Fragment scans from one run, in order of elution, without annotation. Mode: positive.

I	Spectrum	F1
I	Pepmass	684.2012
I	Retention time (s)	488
Mass|Height
73.0490|0.03
147.0660|0.05
149.0452|0.02
207.0327|0.08
221.0848|0.20
225.0431|0.03
266.9998|0.08
281.0517|0.13
295.1034|0.05
324.9867|0.03
341.0183|0.52
355.0705|0.48
359.0289|0.09
400.9847|0.09
415.0372|0.02
429.0885|0.90
445.1175|0.03
475.0022|0.04
489.0550|0.05
651.1432|0.02
682.0090|0.02
684.1998|1.00

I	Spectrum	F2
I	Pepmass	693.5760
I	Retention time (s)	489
Mass|Height
59.0632|0.58
59.0734|0.10
264.2714|0.14
311.2982|0.62
321.2248|0.47
578.5293|0.64
630.5928|0.33
630.6035|0.33
633.4670|1.00
648.6219|0.11
658.4354|0.34
666.6363|0.23

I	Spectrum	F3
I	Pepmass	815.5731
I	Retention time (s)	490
Mass|Height
116.9680|0.04
184.0735|1.00
185.0769|0.14
186.0775|0.04
195.0361|0.90
797.6685|0.03
813.0645|0.02
815.5759|0.26

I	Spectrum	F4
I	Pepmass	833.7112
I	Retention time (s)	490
Mass|Height
184.0730|0.13
185.0757|0.01
213.0988|0.01
640.6055|0.02
650.4988|0.01
650.5864|0.02
671.6503|0.01
764.5892|0.02
774.5219|0.02
774.5700|0.02
774.6097|0.01
775.5865|0.01
775.6390|0.02
824.6926|0.01
830.9013|0.01
833.7047|1.00

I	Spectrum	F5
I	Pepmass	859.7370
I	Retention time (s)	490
Mass|Height
184.0730|0.15
643.5203|0.01
801.6834|1.00
859.7330|0.20

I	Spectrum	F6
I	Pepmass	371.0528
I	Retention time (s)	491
Mass|Height
59.0631|0.08
88.9339|0.04
116.9672|0.27
129.0541|0.04
195.0351|0.61
196.0419|0.03
208.8728|0.03
250.9870|0.06
252.9608|0.03
259.1912|0.04
268.2716|0.08
268.9510|0.05
293.0085|0.03
310.9664|0.03
310.9875|0.15
311.0049|0.06
311.9768|0.02
329.0103|0.08
353.0436|0.02
354.2180|0.03
354.3389|0.02
371.0524|1.00

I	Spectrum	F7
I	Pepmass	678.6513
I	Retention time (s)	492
Mass|Height
59.0631|0.09
262.2488|0.01
263.2379|0.01
265.2503|0.01
370.3497|0.01
379.2819|0.13
381.2971|0.12
383.3126|0.03
407.3199|0.01
461.3587|0.03
489.3908|0.02
517.4255|0.02
545.4498|0.02
563.5257|0.01
573.4719|0.02
580.5337|0.01
598.4999|0.01
601.5172|0.08
602.5788|0.03
661.5371|0.06
676.4713|0.01
678.6447|1.00

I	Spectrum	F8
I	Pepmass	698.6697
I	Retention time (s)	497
Mass|Height
59.0627|0.11
311.2921|0.04
312.3113|0.03
361.3290|0.01
369.3529|0.15
370.3430|0.01
411.3091|0.01
425.3310|0.07
439.3347|0.01
508.4689|0.01
509.4593|0.01
551.4948|0.04
551.5146|0.02
565.5269|0.02
583.5421|0.01
621.0071|0.01
622.6202|0.01
640.6279|0.06
653.6260|0.01
663.5602|0.06
680.6544|0.02
698.6732|1.00

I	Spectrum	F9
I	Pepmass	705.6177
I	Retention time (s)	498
Mass|Height
59.0628|1.00
184.0729|0.47
185.0775|0.14
186.0755|0.07
195.0345|0.15
261.2116|0.05
278.2808|0.06
337.2360|0.10
369.3574|0.09
370.3604|0.09
407.3170|0.27
408.3296|0.27
511.0564|0.10
518.4236|0.14
600.5040|0.27
629.6002|0.14
642.6185|0.16
651.4758|0.09
687.4673|0.14
687.5148|0.09
687.5762|0.06
688.5284|0.11

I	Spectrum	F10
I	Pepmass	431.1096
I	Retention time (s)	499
Mass|Height
116.9677|0.15
134.9784|0.03
152.9916|0.02
167.0679|0.01
195.0358|0.61
208.8661|0.02
237.0837|1.00
310.9790|0.03
310.9877|0.01
371.0432|0.01
431.1100|0.10

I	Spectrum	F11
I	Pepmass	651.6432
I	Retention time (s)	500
Mass|Height
59.0628|0.14
181.0837|0.01
195.0342|0.05
337.2689|0.01
339.2832|0.01
457.3162|0.01
593.5953|0.03
616.5172|0.01
616.5377|0.01
633.5893|0.01
633.6426|0.01
634.4439|0.02
651.6484|1.00

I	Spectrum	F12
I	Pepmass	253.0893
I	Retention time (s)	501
Mass|Height
59.0637|0.38
88.9377|0.02
114.9521|0.02
116.9685|0.57
134.9792|0.04
152.9886|0.02
195.0368|1.00
236.1728|0.01
253.0904|0.10

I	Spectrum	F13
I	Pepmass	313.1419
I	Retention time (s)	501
Mass|Height
65.0401|0.05
91.0563|0.51
119.0792|0.04
121.0269|0.02
149.0241|1.00
181.1270|0.08
205.0879|0.45
208.8987|0.03
296.2169|0.24
313.1405|0.36

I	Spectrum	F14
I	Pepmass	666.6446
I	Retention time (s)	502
Mass|Height
59.0630|0.02
263.2605|0.01
264.2711|0.01
282.2787|0.02
290.2562|0.01
300.2873|0.01
311.2924|0.20
318.2981|0.01
337.2707|0.02
369.3398|0.04
561.5045|0.01
590.5833|0.01
608.5998|0.01
630.6099|0.01
631.4236|0.01
631.5571|0.10
648.6183|0.07
649.5647|0.01
664.4756|0.01
666.6377|1.00

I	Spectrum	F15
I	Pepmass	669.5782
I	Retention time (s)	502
Mass|Height
59.0630|0.21
195.0412|0.01
311.3040|0.01
651.6450|0.03
667.4111|0.02
669.5717|1.00

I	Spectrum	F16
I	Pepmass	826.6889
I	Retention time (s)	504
Mass|Height
184.0741|0.34
614.6207|0.02
632.6340|0.01
654.6185|0.10
655.6258|0.01
768.6011|0.03
778.6078|0.24
779.6091|0.03
797.6826|0.02
814.7114|0.01
815.6979|1.00
816.7026|0.08

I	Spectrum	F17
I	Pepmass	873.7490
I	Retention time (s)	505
Mass|Height
184.0736|0.15
797.6920|0.01
815.7000|1.00
873.7480|0.21

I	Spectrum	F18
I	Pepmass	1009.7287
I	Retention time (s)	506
Mass|Height
184.0739|0.11
797.6851|0.01
815.6996|1.00
1009.7280|0.23

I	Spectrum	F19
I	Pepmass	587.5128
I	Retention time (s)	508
Mass|Height
59.0628|0.38
117.0933|0.01
181.0882|0.02
195.0367|0.05
203.1291|0.01
217.0205|0.01
234.1811|0.01
313.2718|0.01
314.2769|0.01
393.2754|0.01
393.2997|0.03
466.9678|0.01
475.3128|0.01
531.3309|0.01
531.3514|0.02
552.4218|0.01
552.5034|0.06
570.3919|0.02
585.6132|0.01
585.6657|0.02
587.5142|1.00

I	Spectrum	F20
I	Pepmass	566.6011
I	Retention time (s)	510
Mass|Height
59.0628|0.14
116.9686|0.03
195.0356|0.06
196.0404|0.03
279.2323|0.03
283.2798|0.03
310.3139|0.03
311.3106|0.04
311.9978|0.03
371.0482|0.09
372.0501|0.05
372.0667|0.05
373.0611|0.03
476.3130|0.05
531.5197|0.06
548.5765|0.05
549.3407|0.03
549.4378|0.02
549.4904|0.02
549.5168|0.08
549.5389|0.09
566.5985|1.00

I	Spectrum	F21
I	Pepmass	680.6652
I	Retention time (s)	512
Mass|Height
59.0636|0.17
264.2699|0.01
381.3013|0.09
383.3167|0.10
407.3150|0.03
409.3312|0.02
435.3463|0.02
439.2039|0.01
463.3769|0.04
491.4090|0.02
493.4229|0.01
495.2644|0.02
519.4391|0.03
547.4731|0.02
551.3279|0.03
575.5031|0.04
603.5336|0.03
604.6017|0.05
607.3881|0.04
622.6105|0.01
663.4510|0.14
680.6635|1.00

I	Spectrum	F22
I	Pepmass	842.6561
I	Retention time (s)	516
Mass|Height
100.1124|0.04
116.9674|0.04
184.0729|0.47
185.0766|0.05
195.0359|1.00
630.6218|0.05
630.9926|0.10
644.6318|0.02
648.5462|0.03
648.6240|0.04
670.5933|0.03
784.5776|0.19
824.6990|0.06
825.0117|0.05
825.6436|0.03
825.6826|0.05
840.0414|0.02

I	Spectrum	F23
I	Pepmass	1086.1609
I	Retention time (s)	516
Mass|Height
221.0823|0.02
400.9805|0.02
475.0161|0.02
549.0174|0.02
594.9438|0.03
668.9655|0.05
703.5685|0.03
727.5460|0.02
742.9719|0.05
743.0056|0.02
757.0250|0.03
788.8875|0.03
802.9372|0.05
831.0716|0.02
876.9539|0.11
890.9833|0.02
891.0151|0.05
965.0294|0.41
1053.0963|0.52
1069.1343|0.44
1069.6333|0.02
1086.1597|1.00

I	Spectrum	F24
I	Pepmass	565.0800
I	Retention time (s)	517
Mass|Height
116.9687|0.02
195.0362|0.25
252.9510|0.01
268.9529|0.04
310.9954|0.07
329.0071|0.18
353.0451|0.03
369.8940|0.02
371.0552|1.00
565.0811|0.11

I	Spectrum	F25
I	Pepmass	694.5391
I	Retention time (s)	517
Mass|Height
59.0629|0.01
243.2172|0.01
253.2570|0.01
262.2506|0.02
263.2527|0.01
291.1960|0.01
369.3513|0.17
407.2604|0.02
577.6616|0.03
579.5324|1.00
613.6135|0.01
630.5928|0.02
631.6198|0.11
649.6106|0.01
649.6375|0.03
653.3228|0.01
677.4815|0.01
677.5240|0.01
677.5500|0.01
694.5380|0.14

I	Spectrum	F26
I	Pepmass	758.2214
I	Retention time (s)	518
Mass|Height
147.0659|0.06
149.0453|0.03
207.0324|0.05
221.0848|0.15
225.0428|0.02
266.9992|0.03
281.0513|0.51
295.1033|0.04
299.0621|0.10
326.9665|0.06
341.0186|0.28
355.0704|0.24
359.0291|0.04
369.1228|0.02
400.9850|0.02
415.0372|0.24
429.0890|0.39
475.0026|0.03
503.1071|0.53
741.1912|0.03
755.7819|0.02
758.2184|1.00

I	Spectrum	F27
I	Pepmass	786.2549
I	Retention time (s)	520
Mass|Height
184.0727|0.40
786.2484|1.00

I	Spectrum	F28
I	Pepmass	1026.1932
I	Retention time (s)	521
Mass|Height
147.0646|0.01
221.0833|0.03
281.0485|0.01
355.0724|0.01
400.9876|0.01
415.0356|0.01
460.9492|0.01
475.0091|0.01
534.9683|0.02
594.9333|0.02
608.9882|0.03
668.9550|0.02
683.0098|0.03
728.9214|0.06
742.9742|0.06
816.9913|0.14
831.0441|0.06
905.0620|0.31
919.1154|0.01
993.1321|0.34
1009.1649|0.10
1026.1923|1.00

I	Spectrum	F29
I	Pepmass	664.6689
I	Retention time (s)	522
Mass|Height
59.0625|0.13
265.2688|0.02
265.2817|0.01
278.2829|0.04
279.2891|0.07
280.2914|0.03
309.2731|0.01
369.3542|0.02
370.3620|0.02
496.2681|0.06
552.3369|0.03
606.5952|0.02
608.3970|0.01
628.6252|0.11
629.5474|0.10
645.6329|0.02
646.5593|0.02
646.6412|0.48
647.5424|0.07
647.5847|0.02
647.6750|0.09
664.6668|1.00

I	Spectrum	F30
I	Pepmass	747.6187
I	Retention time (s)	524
Mass|Height
59.0625|0.07
147.1143|0.01
161.1339|0.01
184.0708|0.03
185.0756|0.01
243.2182|0.01
262.2604|0.01
369.3512|0.16
370.3571|0.18
433.3727|0.01
606.5599|0.01
612.6096|0.01
630.6271|0.08
648.6220|0.02
648.6389|0.01
662.5450|0.02
687.5182|0.01
687.5867|0.01
712.5521|0.01
712.5885|0.01
730.5264|0.03
747.6174|1.00

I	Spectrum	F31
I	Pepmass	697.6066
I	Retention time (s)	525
Mass|Height
59.0630|0.17
135.1180|0.01
147.1156|0.01
161.1328|0.01
175.1513|0.01
243.2093|0.01
287.2753|0.01
293.2097|0.04
294.2151|0.03
311.2213|0.04
312.2245|0.02
369.3516|0.21
370.3539|0.34
582.5438|0.01
618.6160|0.01
680.5683|0.10
695.3353|0.01
697.6064|1.00

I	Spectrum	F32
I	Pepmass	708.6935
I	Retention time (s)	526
Mass|Height
59.0627|0.09
369.3555|0.03
387.3577|0.03
411.3524|0.03
495.2670|0.03
549.4793|0.04
593.5591|0.02
607.3948|0.03
632.6359|0.03
645.6204|0.02
645.6390|0.03
650.6385|0.03
651.2021|0.04
663.4517|0.08
667.2403|0.15
667.3342|0.23
673.4302|0.03
673.5547|0.04
690.6605|0.03
691.4883|0.10
691.5662|0.05
708.6947|1.00

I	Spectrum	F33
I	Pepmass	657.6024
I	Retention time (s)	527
Mass|Height
71.0867|0.01
183.1737|0.04
184.1797|0.02
383.3174|0.14
384.3201|0.19
411.3475|0.11
412.3497|0.19
439.3780|0.53
440.3813|1.00
467.4116|0.07
468.4153|0.23
495.4362|0.06
496.4431|0.17
524.4665|0.02
524.4852|0.04
622.5868|0.02

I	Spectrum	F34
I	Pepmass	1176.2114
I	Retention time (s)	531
Mass|Height
221.0842|0.03
400.9916|0.01
534.9659|0.02
608.9888|0.02
668.9529|0.02
682.9993|0.01
742.9732|0.04
788.8879|0.03
802.9438|0.04
876.9599|0.10
891.0062|0.07
965.0259|0.40
1039.0509|0.02
1053.0975|0.85
1069.1284|1.00
1127.1230|0.03
1141.1788|0.10
1159.1797|0.15
1176.2081|0.95

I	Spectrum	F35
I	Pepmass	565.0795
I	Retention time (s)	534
Mass|Height
116.9690|0.02
195.0361|0.27
237.0796|0.01
268.9469|0.05
310.9956|0.05
329.0054|0.15
353.0442|0.03
371.0528|1.00
565.0845|0.08

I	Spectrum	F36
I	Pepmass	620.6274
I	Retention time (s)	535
Mass|Height
254.2856|0.01
266.2850|0.16
280.3047|0.01
284.2955|0.03
284.9708|0.01
319.2661|0.01
325.3114|0.01
354.3729|0.09
540.4386|0.01
555.2672|0.01
585.4155|0.01
602.6260|0.24
603.4164|0.01
603.5800|0.02
620.6313|1.00

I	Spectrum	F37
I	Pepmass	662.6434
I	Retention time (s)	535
Mass|Height
250.2558|0.03
252.2794|0.01
255.2357|0.01
262.2529|0.36
264.2664|0.05
276.2693|0.05
280.2612|0.07
290.2887|0.01
309.3084|0.02
364.3090|0.02
384.3012|0.01
439.3820|0.01
614.6057|0.03
614.6327|0.01
626.6304|0.21
627.5551|0.01
644.5883|0.08
644.6279|1.00
662.6347|1.00

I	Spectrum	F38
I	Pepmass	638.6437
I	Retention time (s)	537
Mass|Height
264.2671|0.01
264.2825|0.01
266.2829|0.02
283.2651|0.02
284.2928|0.04
302.3064|0.02
339.2879|0.03
354.3789|0.04
397.0497|0.01
453.1249|0.01
509.1776|0.02
509.1896|0.03
565.2466|0.01
602.6038|0.03
602.6343|0.01
603.5206|0.04
603.5357|0.01
603.5590|0.03
620.6299|0.64
621.3145|0.10
621.5507|0.01
638.6395|1.00

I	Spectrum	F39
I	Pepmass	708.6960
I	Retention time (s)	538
Mass|Height
59.0635|0.32
263.2376|0.01
264.2667|0.02
409.3301|0.08
411.3458|0.16
435.3448|0.10
437.3612|0.03
463.3786|0.05
465.3936|0.01
491.4093|0.05
493.4222|0.01
519.4389|0.04
521.4564|0.02
547.4708|0.05
575.4993|0.11
603.5286|0.03
614.6267|0.01
632.6301|0.10
650.6438|0.02
667.2260|0.01
706.4049|0.01
708.6912|1.00

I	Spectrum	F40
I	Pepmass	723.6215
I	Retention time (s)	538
Mass|Height
59.0632|0.14
74.0984|0.01
217.0131|0.01
264.2621|0.01
282.2773|0.01
301.2188|0.01
320.2283|0.01
335.2270|0.01
369.3380|0.01
369.3572|0.03
370.3543|0.08
411.3456|0.02
435.3567|0.02
478.3323|0.02
529.2473|0.02
579.3925|0.01
580.3488|0.06
632.6286|0.08
650.6406|0.04
663.5073|0.02
706.4965|0.48
723.6210|1.00

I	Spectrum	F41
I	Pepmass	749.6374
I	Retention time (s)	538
Mass|Height
59.0624|0.09
252.2680|0.01
264.2669|0.18
282.2788|0.03
368.3882|0.01
369.3563|0.01
432.3516|0.03
433.3521|0.03
450.3606|0.02
451.3707|0.01
602.6059|0.01
602.6290|0.01
614.6208|0.06
614.6506|0.01
632.6296|0.84
650.6400|0.25
650.6790|0.02
749.6329|1.00

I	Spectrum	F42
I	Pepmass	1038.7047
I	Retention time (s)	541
Mass|Height
59.0625|0.04
184.0723|0.03
195.0369|0.48
310.2969|0.04
310.3151|0.04
311.3078|0.06
371.0540|0.51
389.0661|1.00
613.5834|0.04
614.5504|0.05
782.5551|0.09
844.6473|0.08
844.6691|0.12
844.7126|0.08
844.7311|0.08
868.6772|0.06
955.7177|0.05
985.7349|0.20
985.7734|0.09
1003.7544|0.16
1021.8389|0.40
1038.7092|0.07

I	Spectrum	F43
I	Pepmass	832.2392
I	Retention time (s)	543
Mass|Height
147.0659|0.04
207.0328|0.04
221.0848|0.19
239.0949|0.02
266.9993|0.06
281.0517|0.31
295.1038|0.05
299.0621|0.05
326.9659|0.03
341.0190|0.13
355.0699|0.69
359.0290|0.02
369.1227|0.02
400.9850|0.04
415.0374|0.15
429.0892|0.22
489.0558|0.04
503.1075|0.21
577.1267|0.11
815.2114|0.06
829.5629|0.03
832.2374|1.00

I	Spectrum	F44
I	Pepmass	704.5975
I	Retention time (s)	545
Mass|Height
135.1172|0.02
147.1167|0.02
149.1315|0.01
161.1304|0.03
175.1515|0.03
184.0720|0.06
185.0740|0.02
189.1663|0.01
201.1624|0.01
215.1805|0.01
229.1933|0.01
233.2232|0.01
235.2344|0.01
243.2098|0.03
257.2249|0.02
259.2415|0.02
287.2706|0.02
301.2200|0.04
367.3346|0.08
369.3495|1.00
669.5565|0.23
686.5748|0.02

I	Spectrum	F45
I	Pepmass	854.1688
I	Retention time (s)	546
Mass|Height
184.0730|0.04
195.0305|0.01
369.3534|0.01
580.5308|0.01
597.4835|0.01
597.5079|0.01
598.4756|0.01
711.3754|0.01
794.5158|0.01
804.0699|0.01
837.1883|0.01
854.1625|1.00

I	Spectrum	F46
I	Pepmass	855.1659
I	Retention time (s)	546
Mass|Height
184.0731|0.05
544.4666|0.01
545.4473|0.01
598.5054|0.02
614.4719|0.01
623.5074|0.01
837.6846|0.01
837.7274|0.01
852.3533|0.01
855.1603|1.00

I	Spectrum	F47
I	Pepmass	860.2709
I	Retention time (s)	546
Mass|Height
195.0357|0.03
523.4793|0.02
541.4246|0.03
547.4642|0.02
549.4724|0.02
561.4535|0.05
563.4645|0.11
565.4822|0.02
569.4440|0.01
573.4885|0.05
575.5051|0.07
577.5206|0.01
587.4614|0.05
589.4800|0.05
601.5151|0.01
603.5325|0.02
615.4922|0.05
666.6074|0.01
825.6935|0.04
825.7259|0.01
843.7025|0.12
860.2662|1.00

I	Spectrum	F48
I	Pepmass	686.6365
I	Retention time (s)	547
Mass|Height
439.3781|0.02
440.3820|0.05
441.3839|0.06
467.4096|0.03
468.4109|0.11
469.4147|0.15
497.4431|0.01
686.6351|1.00

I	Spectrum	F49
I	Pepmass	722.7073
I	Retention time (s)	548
Mass|Height
59.0631|0.16
369.3491|0.05
423.3435|0.03
425.3638|0.13
437.3682|0.02
439.3673|0.01
449.3638|0.03
451.3807|0.03
463.3786|0.03
477.3917|0.03
491.4028|0.02
505.4221|0.04
547.4686|0.02
561.4869|0.05
575.4993|0.04
646.6331|0.01
646.6561|0.02
664.6645|0.01
704.6840|0.04
704.7085|0.02
705.4950|0.04
722.7062|1.00

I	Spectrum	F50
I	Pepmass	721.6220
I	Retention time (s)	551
Mass|Height
59.0631|0.12
184.0727|0.01
195.0384|0.01
268.3014|0.01
365.3206|0.04
369.3552|0.03
370.3547|0.03
451.2148|0.02
579.5469|0.01
580.5370|0.05
580.5652|0.01
622.6491|0.03
658.6436|0.01
686.4683|0.01
686.6066|0.03
704.5571|0.01
704.7201|0.01
721.6202|1.00

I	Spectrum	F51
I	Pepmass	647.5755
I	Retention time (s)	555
Mass|Height
135.1133|0.01
147.1154|0.03
161.1310|0.01
189.1658|0.02
257.2268|0.02
277.2212|0.01
279.2282|0.06
291.1113|0.02
345.2816|0.03
347.1711|0.02
347.1864|0.01
353.2905|0.03
359.2912|0.03
367.3355|0.06
369.3502|0.26
385.3138|0.02
403.2410|0.01
441.2921|0.05
591.3994|0.01
629.6699|0.01
645.3723|0.01
647.5693|1.00

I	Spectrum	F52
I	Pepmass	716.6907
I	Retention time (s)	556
Mass|Height
59.0636|0.31
699.5989|0.01
716.6898|1.00

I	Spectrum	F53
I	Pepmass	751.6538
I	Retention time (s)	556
Mass|Height
59.0627|0.15
365.1559|0.04
383.1627|0.02
551.5112|0.01
552.5082|0.01
710.3816|0.04
751.6492|1.00

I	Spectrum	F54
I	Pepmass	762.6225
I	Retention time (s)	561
Mass|Height
184.0731|0.04
263.2376|0.03
265.2527|0.02
463.3765|0.45
465.3923|1.00
467.4092|0.09
489.3915|0.07
491.4105|0.38
493.4228|0.03
517.4240|0.17
519.4383|0.23
545.4553|0.34
547.4728|0.09
573.4866|0.37
575.5003|0.08
601.5176|0.46
680.6176|0.35
727.6196|0.02
745.6359|0.15

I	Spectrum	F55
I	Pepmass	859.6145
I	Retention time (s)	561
Mass|Height
116.9677|0.04
184.0757|0.02
195.0361|1.00
665.6529|0.02
764.5167|0.01
799.5581|0.03
824.7476|0.01
841.6025|0.08
842.6757|0.01
856.8569|0.01
859.6102|0.79

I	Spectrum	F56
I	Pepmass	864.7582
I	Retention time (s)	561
Mass|Height
261.2206|0.04
547.4715|0.03
549.4861|0.07
551.4996|0.24
564.4644|0.06
565.4763|0.11
566.4830|0.05
567.4884|0.03
573.4831|0.28
575.5039|0.08
576.5050|0.05
577.5140|0.16
590.4912|0.05
591.4901|0.15
593.5048|0.03
603.5334|0.03
619.5300|0.03
804.5539|0.03
811.7098|0.08
829.7260|0.58
847.7294|0.08
864.7578|1.00

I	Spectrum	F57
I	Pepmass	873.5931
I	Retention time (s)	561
Mass|Height
59.0625|0.06
195.0360|0.74
237.0797|0.08
261.2199|0.06
573.4832|0.14
574.4996|0.06
575.4893|0.05
576.5115|0.10
577.5145|0.09
578.5201|0.22
600.5135|0.23
601.5198|0.08
679.6174|0.18
791.6030|0.09
796.5646|0.19
813.5164|0.05
813.6251|0.05
815.6841|0.05
838.7095|0.07
855.7194|0.06
856.7504|1.00
873.5953|0.74

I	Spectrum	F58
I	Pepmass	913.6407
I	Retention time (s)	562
Mass|Height
195.0349|0.19
277.2136|0.06
431.0885|0.05
434.0858|0.04
575.5043|0.06
576.5046|0.05
577.5166|0.06
578.5180|0.06
599.5031|0.11
600.5136|0.10
601.5151|0.14
602.5234|0.18
603.5274|0.04
604.5378|0.06
613.4850|0.18
614.4828|0.29
615.4963|0.16
616.5013|0.32
640.4997|0.05
878.7333|0.28
895.7390|0.04
896.7360|1.00

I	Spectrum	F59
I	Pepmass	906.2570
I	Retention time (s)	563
Mass|Height
147.0665|0.02
207.0331|0.04
221.0853|0.16
225.0436|0.02
266.9999|0.03
281.0521|0.18
295.1042|0.07
299.0630|0.03
341.0189|0.18
355.0705|0.45
359.0294|0.03
369.1227|0.03
400.9852|0.03
415.0374|0.06
429.0884|0.60
489.0547|0.03
503.1078|0.10
577.1253|0.03
651.1437|0.04
889.2308|0.07
903.3420|0.03
906.2549|1.00

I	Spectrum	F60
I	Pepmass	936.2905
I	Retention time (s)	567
Mass|Height
184.0760|0.01
575.4997|0.01
577.5092|0.01
577.5251|0.01
601.5145|0.01
617.5021|0.01
617.5303|0.01
625.5102|0.01
637.4873|0.01
639.4971|0.01
663.4922|0.02
741.5909|0.01
742.6024|0.02
878.6821|0.01
901.7131|0.01
918.7350|0.01
919.7206|0.10
933.7029|0.01
936.2820|1.00

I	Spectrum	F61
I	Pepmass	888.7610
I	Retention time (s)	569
Mass|Height
179.1437|0.02
277.2166|0.09
285.2402|0.01
551.5015|0.02
569.4587|0.05
573.4892|0.02
575.5029|0.09
577.5184|0.32
587.4675|0.01
589.4826|0.44
591.4977|0.19
593.5133|0.01
597.4868|0.01
601.5178|0.13
603.5361|0.04
615.4982|0.47
617.5123|0.02
853.7256|0.05
871.7386|0.84
888.7594|1.00

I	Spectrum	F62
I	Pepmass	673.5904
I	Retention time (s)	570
Mass|Height
123.1176|0.02
135.1123|0.04
147.1174|0.02
147.1292|0.02
149.1309|0.03
161.1368|0.05
175.1517|0.02
201.1697|0.04
215.1743|0.03
243.2089|0.04
257.2305|0.02
305.2448|0.13
363.3045|0.03
367.3369|0.25
369.3507|1.00
369.8260|0.03
370.3477|0.09
381.3103|0.04
479.3154|0.11
549.4583|0.03
656.4514|0.03
673.5883|0.91

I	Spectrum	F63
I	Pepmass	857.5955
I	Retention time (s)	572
Mass|Height
59.0634|0.03
116.9683|0.04
134.9803|0.01
184.0735|0.03
195.0359|0.70
601.5092|0.01
761.4976|0.01
762.5065|0.04
774.5407|0.02
792.5427|0.03
822.5992|0.02
840.6883|0.01
857.5942|1.00

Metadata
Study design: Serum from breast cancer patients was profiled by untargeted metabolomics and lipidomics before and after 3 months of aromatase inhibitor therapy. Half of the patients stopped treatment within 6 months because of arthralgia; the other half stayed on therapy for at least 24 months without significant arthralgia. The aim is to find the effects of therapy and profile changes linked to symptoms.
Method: positive mode
Run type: pooled QC
Project: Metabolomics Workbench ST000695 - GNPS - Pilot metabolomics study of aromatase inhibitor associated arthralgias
